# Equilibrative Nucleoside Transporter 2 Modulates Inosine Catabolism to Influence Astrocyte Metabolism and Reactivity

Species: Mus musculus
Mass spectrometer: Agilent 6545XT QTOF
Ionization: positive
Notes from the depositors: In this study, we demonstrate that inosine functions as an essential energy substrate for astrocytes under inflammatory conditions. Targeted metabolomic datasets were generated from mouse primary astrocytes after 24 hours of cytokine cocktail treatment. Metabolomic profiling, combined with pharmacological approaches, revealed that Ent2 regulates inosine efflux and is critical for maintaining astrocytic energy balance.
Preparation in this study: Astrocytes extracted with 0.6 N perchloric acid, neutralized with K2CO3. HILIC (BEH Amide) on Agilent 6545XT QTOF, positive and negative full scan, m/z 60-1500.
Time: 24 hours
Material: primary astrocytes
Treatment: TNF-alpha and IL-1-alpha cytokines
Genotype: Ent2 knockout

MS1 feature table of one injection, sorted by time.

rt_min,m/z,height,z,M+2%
5.62,111.044,3.1e2,-,-
5.62,100.075,2.9e2,-,-
5.63,93.070,6.4e2,-,-
5.63,99.044,5.5e2,-,-
5.63,399.346,4.4e2,-,-
5.63,121.101,4.3e2,-,-
5.63,278.879,3.4e2,-,-
5.64,81.070,5.7e2,-,-
5.65,98.976,6.5e2,-,-
5.65,750.147,5.9e2,-,-
5.65,364.587,5.7e2,-,-
5.65,78.984,5.5e2,-,-
5.65,130.050,5.5e2,-,-
5.65,142.947,4.5e2,-,-
5.65,113.060,4.2e2,-,-
5.65,182.081,3.9e2,-,-
5.65,122.081,3.7e2,-,-
5.65,139.075,3.2e2,-,-
5.66,291.129,1.1e3,-,-
5.66,766.121,8.1e2,-,-
5.66,346.126,5.3e2,-,-
5.66,109.101,4.2e2,-,-
5.66,427.376,3.3e2,-,-
5.66,127.074,3.3e2,-,-
5.66,427.095,8.0e2,-,-
5.66,111.080,5.9e2,-,-
5.66,169.085,4.8e2,-,-
5.66,294.853,4.6e2,-,-
5.66,104.071,3.5e2,-,-
5.66,153.091,3.3e2,-,-
5.67,115.076,5.9e2,-,-
5.67,748.295,5.8e2,-,-
5.67,91.054,4.3e2,-,-
5.67,96.080,4.0e2,-,-
5.67,153.138,2.6e2,-,-
5.68,405.008,7.9e2,-,-
5.68,97.028,5.5e2,-,-
5.68,442.964,4.5e2,-,-
5.69,86.060,5.6e2,-,-
5.69,196.876,4.2e2,-,-
5.69,136.931,2.5e2,-,-
5.70,58.065,5.1e2,-,-
5.70,396.199,4.8e2,-,-
5.71,340.027,1.2e3,-,-
5.71,366.052,8.3e2,-,-
5.71,342.017,8.2e2,-,-
5.72,341.987,1.0e3,-,-
5.72,357.961,7.2e2,-,-
5.73,469.151,7.4e2,-,-
5.73,102.091,5.2e2,-,-
5.73,326.013,4.9e2,-,-
5.74,451.141,1.3e3,-,-
5.74,56.049,8.9e2,-,-
5.74,525.052,4.7e2,-,-
5.75,550.203,8.5e2,-,-
5.76,244.039,6.9e2,-,-
5.76,158.950,4.8e2,-,-
5.77,224.027,9.0e2,-,-
5.77,304.096,7.4e2,-,-
5.77,223.032,6.8e2,-,-
5.77,162.955,5.4e2,-,-
5.79,290.145,4.8e2,-,-
5.81,726.150,8.3e2,-,-
5.81,111.080,4.6e2,-,-
5.82,72.080,1.3e3,-,-
5.82,115.123,5.0e2,-,-
5.83,743.084,9.9e2,3,-
5.83,196.877,5.5e2,-,-
5.83,174.895,5.1e2,-,-
5.83,146.164,4.5e2,-,-
5.83,180.904,2.8e2,-,-
5.83,130.159,2.4e2,-,-
5.84,89.108,1.3e3,-,-
5.84,215.223,1.0e3,-,-
5.84,129.138,8.5e2,-,-
5.84,201.102,4.4e2,-,-
5.84,212.851,4.2e2,-,-
5.84,59.060,3.6e2,-,-
5.84,110.096,3.5e2,-,-
5.84,100.075,2.6e2,-,-
5.85,103.955,3.2e2,-,-
5.85,153.091,2.9e2,-,-
5.86,405.007,4.3e2,-,-
5.86,109.064,3.4e2,-,-
5.86,139.075,3.2e2,-,-
5.86,109.076,2.6e2,-,-
5.86,712.189,4.8e2,-,-
5.86,136.931,3.0e2,-,-
5.86,155.069,2.8e2,-,-
5.88,360.032,5.6e2,-,-
5.88,627.947,3.7e2,-,-
5.88,130.049,3.7e2,-,-
5.89,1014.994,1.4e3,1,-
5.89,1052.948,4.4e2,-,-
5.90,1036.973,5.7e2,-,-
5.91,583.912,8.5e2,-,-
5.91,100.075,3.5e2,-,-
5.91,665.911,2.8e2,-,-
5.91,82.998,5.6e2,-,-
5.92,567.937,1.3e3,-,-
